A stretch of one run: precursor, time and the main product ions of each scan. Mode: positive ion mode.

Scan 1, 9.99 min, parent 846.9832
#m/z,相対強度
575.4899,100
574.4873,92
548.4717,75
549.4745,73
829.7136,54
547.4672,46
573.4847,44
601.5081,37
600.5043,27
546.4575,17
603.5232,16
602.5206,12
811.7034,8
599.5009,7
577.5072,6
844.0217,6
545.4537,6
576.5036,6
550.4872,5
551.4930,5
263.2371,5
572.4731,4

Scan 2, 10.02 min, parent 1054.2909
#m/z,相対強度
1054.2921,100
626.6345,19
355.0702,15
625.6267,14
627.6400,12
429.0891,9
608.6259,8
1035.9130,7
607.6218,7
503.1083,6
281.0524,5
609.6265,4
653.6561,4
652.6567,4
651.6403,4
1037.2539,4
1018.8984,3
221.0868,3
624.6294,3
341.0148,3
184.0738,2
1018.8743,2

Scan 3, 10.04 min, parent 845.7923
#m/z,相対強度
574.4868,100
548.4716,89
547.4689,67
573.4841,66
828.7103,64
600.5034,60
572.4727,49
550.4883,44
546.4571,30
599.5001,28
576.5033,28
549.4847,25
571.4697,25
602.5191,21
545.4536,18
575.4997,14
810.7000,12
601.5151,8
843.0125,7
261.2209,6
263.2367,5
604.5320,4

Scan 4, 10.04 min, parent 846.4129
#m/z,相対強度
574.4894,100
548.4733,93
547.4692,50
573.4838,49
600.5030,44
572.4735,37
828.7095,36
549.4810,34
550.4891,33
575.4933,28
576.5037,22
546.4547,19
599.5005,15
571.4709,15
601.5090,13
829.7162,13
602.5168,13
545.4528,11
810.7004,6
551.4940,5
263.2359,4
577.5074,3

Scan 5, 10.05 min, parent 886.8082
#m/z,相対強度
59.0637,100
869.7152,100
575.5006,37
613.4794,29
589.4845,20
587.4652,11
615.4975,9
277.2179,9
851.7036,8
883.9135,7
60.0660,5
603.5300,4
883.9620,4

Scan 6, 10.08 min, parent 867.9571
#m/z,相対強度
850.7729,100
594.5380,84
853.7011,45
657.5330,39
748.6663,31
595.4425,28
552.5422,27
588.5388,18
551.4993,18
239.2567,18
794.7592,11

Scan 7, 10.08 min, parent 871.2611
#m/z,相対強度
573.4828,100
599.4984,70
575.4988,40
853.7216,32
597.4843,27
571.4689,21
574.4892,8
601.5145,8
600.5052,5
835.7116,5
854.7244,4
261.2205,4
263.2368,4
576.5035,3

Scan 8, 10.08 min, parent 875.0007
#m/z,相対強度
857.7300,100
576.4974,64
577.5035,58
575.4911,56
601.5000,41
602.5107,38
603.5175,32
574.4863,30
600.4972,25
578.5119,18
573.4838,16
599.4963,14
689.6377,14
59.0635,12
579.5123,10
839.7254,7
598.4871,4
604.5253,4
549.4805,4

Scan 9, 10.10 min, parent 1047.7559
#m/z,相対強度
195.0360,100
1047.7490,75
599.4972,12
879.7430,7
597.4814,7
601.5096,6
116.9681,5

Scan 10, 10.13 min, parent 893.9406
#m/z,相対強度
858.7144,100
828.6514,64
876.7744,57
876.7095,53
620.5276,51
575.3828,50
577.5114,48
606.5305,48
552.5070,38
890.9265,36
846.6450,35
825.6696,34
858.7948,31
846.7086,29
324.1008,26
594.5151,26
551.4902,25
578.5031,24
578.5298,24
575.5096,24
496.4428,21
549.4727,19

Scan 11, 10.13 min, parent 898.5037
#m/z,相対強度
600.5035,100
599.4994,52
601.5095,50
880.7404,33
881.7464,29
602.5178,27
598.4878,25
597.4846,11
603.5217,10
862.7288,3

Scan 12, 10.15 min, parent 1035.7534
#m/z,相対強度
195.0359,100
1035.7505,90
116.9687,5
799.6824,4
901.7062,4
841.6769,3

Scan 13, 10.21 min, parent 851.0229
#m/z,相対強度
577.5038,100
576.4962,88
578.5116,82
551.4882,68
552.4960,61
575.4930,61
579.5121,59
550.4813,54
549.4765,42
553.4959,36
833.7383,25
604.5261,20
574.4897,19
605.5286,17
603.5245,15
548.4728,13
573.4788,12
547.4647,11
601.5110,10
602.5250,4
815.7245,4
265.2466,3

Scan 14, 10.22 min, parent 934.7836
#m/z,相対強度
852.7070,100
934.7758,62
589.5160,10
917.7541,8
851.7048,6
601.5174,6
917.8051,5
635.5093,5
661.5809,3

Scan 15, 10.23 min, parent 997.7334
#m/z,相対強度
195.0356,100
997.7422,91
877.7134,10
980.6721,10
573.4985,9
919.7097,6
575.4934,6
652.5068,5
937.6937,4
574.4934,3
134.9768,3
980.6451,3

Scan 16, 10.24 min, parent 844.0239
#m/z,相対強度
843.7391,100
843.8149,43
843.6621,38
843.7919,15
843.8554,10
843.5869,5

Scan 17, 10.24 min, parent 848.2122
#m/z,相対強度
576.5031,100
574.4880,92
550.4882,78
575.5003,47
573.4846,41
549.4849,41
548.4727,34
602.5193,26
547.4686,17
830.7267,16
601.5157,9
552.5027,5
578.5187,5
577.5108,4
551.4951,4
263.2365,3

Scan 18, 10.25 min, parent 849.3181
#m/z,相対強度
575.4941,100
577.5075,95
576.5040,81
574.4881,69
551.4919,67
550.4883,67
549.4794,50
548.4731,28
603.5219,24
831.7308,22
573.4849,18
602.5193,16
547.4697,9
552.4994,8
578.5155,7
553.5095,5
813.7136,4
579.5214,4
601.5143,3

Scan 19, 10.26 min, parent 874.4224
#m/z,相対強度
576.5021,100
575.4986,64
602.5183,60
574.4882,58
600.5035,52
601.5137,34
856.7410,32
573.4851,29
599.5001,23
577.5079,22
603.5239,11
857.7446,10
578.5187,5
263.2366,4
838.7303,4

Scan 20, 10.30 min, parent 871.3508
#m/z,相対強度
573.4844,100
599.5020,99
575.4986,65
601.5076,37
571.4766,28
576.4930,18
575.5202,16
853.7336,14
855.7417,13
597.4888,13
551.5273,11
614.4991,9
184.0753,9
313.2656,8
856.7308,8
576.5146,7
854.7181,5
731.6954,5
598.4975,4
573.4530,4

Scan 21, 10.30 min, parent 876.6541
#m/z,相対強度
577.5065,100
578.5093,88
859.7473,68
576.5003,64
602.5110,60
579.5198,55
603.5187,51
601.5082,45
575.4929,31
604.5275,23
600.5002,16
574.4914,12
605.5278,12
858.7420,12
580.5191,11
599.5067,8
59.0629,6
691.6405,6
575.6692,5
581.5394,4
340.2909,4
601.4797,4

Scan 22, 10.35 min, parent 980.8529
#m/z,相対強度
980.8523,100
903.7302,24
100.1130,7
601.5171,5
612.4563,4
602.5318,4
600.5167,4
786.7671,3
623.4987,3
599.4955,3
621.4881,2
574.4862,2
559.5298,2
602.5205,2
611.4705,2
945.7982,2
963.7834,1
611.4412,1
602.4929,1
600.4753,1
599.5136,1
920.7101,1

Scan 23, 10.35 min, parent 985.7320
#m/z,相対強度
903.7330,100
985.7210,48
827.7049,29

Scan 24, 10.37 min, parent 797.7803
#m/z,相対強度
524.4731,100
523.4697,56
552.5042,55
551.5017,25
724.6958,3

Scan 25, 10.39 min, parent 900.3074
#m/z,相対強度
602.5182,100
600.5044,76
882.7523,59
601.5167,54
578.5204,40
599.5023,37
577.5167,24
626.5197,21
604.5361,18
603.5287,15
576.5044,14
575.5011,9
625.5146,8
864.7465,6
339.2887,6
883.7590,5
598.4893,4
287.2377,3
552.5054,3

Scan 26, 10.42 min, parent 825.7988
#m/z,相対強度
551.4933,100
552.4962,82
550.4882,51
553.5068,35
554.5081,33
579.5226,21
525.4783,21
580.5315,20
526.4818,15
524.4726,13
549.4907,11
752.7349,8
578.5228,7
577.5056,6
523.4819,5
823.0966,4
523.4603,4
686.6734,3
549.7288,3

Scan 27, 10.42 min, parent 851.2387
#m/z,相対強度
577.5095,100
576.5054,78
551.4948,40
579.5231,33
550.4893,33
578.5198,30
553.5071,26
552.5046,25
575.5017,22
549.4849,11
605.5378,6
833.7440,4
604.5365,4

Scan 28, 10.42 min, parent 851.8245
#m/z,相対強度
577.5082,100
578.5128,96
576.5034,51
552.4989,45
551.4930,43
579.5235,35
553.5071,32
580.5257,28
550.4890,22
554.5101,21
575.5005,11
549.4850,7
605.5389,6
834.7523,5
606.5418,5

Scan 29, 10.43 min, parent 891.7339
#m/z,相対強度
575.4978,100
601.5129,95
577.5126,86
603.5269,78
59.0638,47
857.7396,22
265.2548,18
339.2894,17
573.4977,16
577.0707,14
239.2366,14
313.2736,12
263.2368,11
545.4953,11
874.7665,9
576.8641,9
577.2631,8
579.0916,8
247.2409,7
839.7361,7
576.5076,7
501.4528,7

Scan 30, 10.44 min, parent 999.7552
#m/z,相対強度
195.0358,100
982.7232,49
601.5198,48
999.7622,39
982.6983,30
939.7684,28
922.6862,23
939.7276,22
982.6462,22
879.7371,22
143.1198,13
603.5270,12
576.4956,11
957.7797,10
577.5026,10
879.7045,10
982.6635,10
849.7508,8
930.7697,8
921.7295,8
905.7433,8
853.7008,7

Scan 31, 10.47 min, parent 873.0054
#m/z,相対強度
575.5020,100
601.5164,54
573.4862,49
599.4991,39
855.7435,28
184.0734,14
687.6297,14
577.5140,9
603.5359,4
263.2401,3

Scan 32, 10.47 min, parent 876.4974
#m/z,相対強度
576.5048,100
602.5203,85
578.5199,72
577.5128,61
575.5010,46
603.5251,35
601.5164,33
579.5235,22
604.5349,18
858.7587,11
859.7595,8
605.5374,7

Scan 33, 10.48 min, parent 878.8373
#m/z,相対強度
578.5126,100
579.5186,93
604.5253,75
577.5075,63
580.5266,55
605.5317,52
603.5229,52
581.5287,31
576.5041,29
861.7697,19
602.5193,19
606.5432,12
607.5452,8
575.5000,7
875.9746,4
843.7603,4

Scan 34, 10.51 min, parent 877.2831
#m/z,相対強度
577.5085,100
603.5239,83
576.5038,74
602.5193,62
579.5223,60
578.5198,59
575.4972,28
859.7593,17
601.5151,15
605.5382,14
604.5334,13
574.4887,3

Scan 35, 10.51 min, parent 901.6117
#m/z,相対強度
601.5145,100
603.5304,65
602.5186,65
604.5339,45
884.7730,25
883.7697,8
599.5005,7
600.5043,7
265.2530,4
339.2888,4
263.2369,4
866.7639,4
898.8975,3

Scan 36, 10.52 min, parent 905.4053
#m/z,相対強度
604.5255,100
605.5301,78
603.5232,69
606.5396,42
602.5170,35
607.5457,25
601.5128,23
887.7809,20
623.4949,14
625.5144,9
59.0632,5

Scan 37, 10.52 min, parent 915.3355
#m/z,相対強度
915.3277,100
611.8766,39
610.8700,34
612.8829,24
613.8914,9
615.5344,5
601.5145,4
609.8624,4
617.5469,4
905.7483,1
59.0639,1
614.8929,1

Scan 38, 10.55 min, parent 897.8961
#m/z,相対強度
589.5159,100
603.5263,89
601.5165,79
591.5309,79
575.5048,73
615.5353,51
617.5469,49
871.7780,18
600.5002,15
888.7977,12
339.2875,11
587.5102,10
265.2537,10
573.4772,9
880.7513,7
577.5367,7
888.8409,7
871.7459,7
251.2320,6
599.5020,6
561.4958,6
853.7515,6

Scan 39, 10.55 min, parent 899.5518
#m/z,相対強度
601.5156,100
600.5091,52
602.5233,46
603.5341,28
599.4981,19
882.7425,17
599.5225,14
897.8933,14
883.7816,12
882.7764,12
881.7568,9
604.5120,4
602.4976,4
263.2459,3

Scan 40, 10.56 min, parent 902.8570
#m/z,相対強度
603.5253,100
602.5210,86
605.5405,61
604.5369,58
601.5156,45
885.7783,37
600.5052,13
867.7648,5
599.5007,5
629.5385,4
606.5502,4
607.5561,3
579.5229,3

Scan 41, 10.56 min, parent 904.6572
#m/z,相対強度
604.5331,100
603.5251,91
605.5363,87
602.5181,53
606.5444,42
607.5499,23
59.0634,22
601.5151,21
600.5071,11
887.7637,11
886.7988,8
887.7984,7
580.5284,6
579.5208,5
577.5193,5
578.5200,5
636.9476,4
340.2969,4
885.7905,3

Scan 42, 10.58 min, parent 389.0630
#m/z,相対強度
195.0363,100
116.9688,36
371.0499,15
134.9787,6
389.0644,6

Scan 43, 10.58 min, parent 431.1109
#m/z,相対強度
237.0831,100
195.0362,85
116.9692,22
431.1093,19
134.9774,8
152.9931,4

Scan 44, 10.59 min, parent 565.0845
#m/z,相対強度
371.0530,100
195.0360,18
329.0078,15
565.0890,10
310.9971,9
268.9478,6

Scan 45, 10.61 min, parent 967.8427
#m/z,相対強度
967.8362,100
882.7509,55
882.7788,32
907.7534,14
923.7189,10
59.0628,10
923.7703,7
327.2325,6
885.7911,5
885.7584,4
883.7697,4
950.7262,3
907.7123,3

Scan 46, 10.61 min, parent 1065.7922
#m/z,相対強度
907.7596,100
195.0354,96
881.7503,34
882.7584,29
883.7750,18
851.7747,14
697.4526,13
116.9678,12
882.7128,11
878.8050,11
578.5117,9
883.7404,4
871.7028,4

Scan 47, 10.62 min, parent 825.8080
#m/z,相対強度
552.5054,100
551.5021,49

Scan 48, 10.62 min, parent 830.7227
#m/z,相対強度
830.7199,100
552.5061,15
551.5038,11
689.6393,5
825.8101,4
825.7773,4
825.8530,4
574.4851,4
752.7180,2
686.6688,1

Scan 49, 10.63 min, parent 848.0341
#m/z,相対強度
576.5034,100
549.4925,73
575.4968,71
547.4610,54
573.4729,34
548.4719,33
662.6007,24
550.4888,22
574.4862,6
548.6091,6
186.0760,3

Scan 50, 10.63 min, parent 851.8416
#m/z,相対強度
578.5190,100
577.5159,70
552.5040,61
551.5010,41
550.4891,6
580.5331,4
549.4853,4

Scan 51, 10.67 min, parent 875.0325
#m/z,相対強度
575.5024,100
601.5169,69
577.5181,58
603.5338,27
689.6420,10
857.7644,7
857.7298,3

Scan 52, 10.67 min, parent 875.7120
#m/z,相対強度
577.5170,100
576.5072,83
603.5334,60
575.4969,53
602.5223,46
578.5187,39
601.5201,26
604.5385,25
579.5357,18
690.6509,14
690.6264,6
875.7227,5
858.7516,5
573.4981,4
760.6257,3

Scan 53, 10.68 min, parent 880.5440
#m/z,相対強度
579.5239,100
580.5247,91
606.5416,66
578.5211,55
605.5396,48
581.5326,27
577.5127,23
604.5368,22
607.5370,13
576.5114,7
582.5380,6
603.5391,5
608.5632,5
266.2607,3
863.8018,3
862.8041,3

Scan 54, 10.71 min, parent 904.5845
#m/z,相対強度
604.5371,100
603.5329,53
605.5428,48
602.5229,23
606.5530,21
601.5186,10
607.5575,9
887.7952,5
886.7903,4
630.5514,4

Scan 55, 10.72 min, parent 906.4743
#m/z,相対強度
605.5415,100
606.5455,84
604.5347,63
603.5281,34
607.5547,24
608.5544,17
602.5211,10
888.7999,9
631.5591,3

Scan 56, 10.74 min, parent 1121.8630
#m/z,相対強度
237.0836,100
195.0366,19
1121.8611,17
1103.9814,4
895.7697,3

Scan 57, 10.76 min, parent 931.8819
#m/z,相対強度
59.0640,100
632.5607,79
631.5552,70
633.5695,50
603.5242,46
634.5745,38
602.5195,37
604.5281,37
914.8129,36
630.5513,33
601.5144,18
605.5414,14
629.5443,12
606.5440,11
928.8394,11
617.5473,5
600.5052,4
896.8110,4

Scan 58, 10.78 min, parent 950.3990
#m/z,相対強度
950.4031,100
645.9463,46
613.8886,23
604.5330,6
576.4993,4
644.9261,4
914.8667,3
603.5279,3
650.6061,3
646.9552,2
644.9576,2
577.5246,2
614.9018,2

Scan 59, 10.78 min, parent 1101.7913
#m/z,相対強度
907.7691,100
1101.7960,28

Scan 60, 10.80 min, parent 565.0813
#m/z,相対強度
371.0537,100
195.0363,25
329.0098,18
565.0747,9
268.9508,4
310.9990,4
116.9711,4

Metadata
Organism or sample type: Mus musculus
Sample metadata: genotype: db/m control; method: positive ion mode; health: control; material: Sciatic Nerve
Project: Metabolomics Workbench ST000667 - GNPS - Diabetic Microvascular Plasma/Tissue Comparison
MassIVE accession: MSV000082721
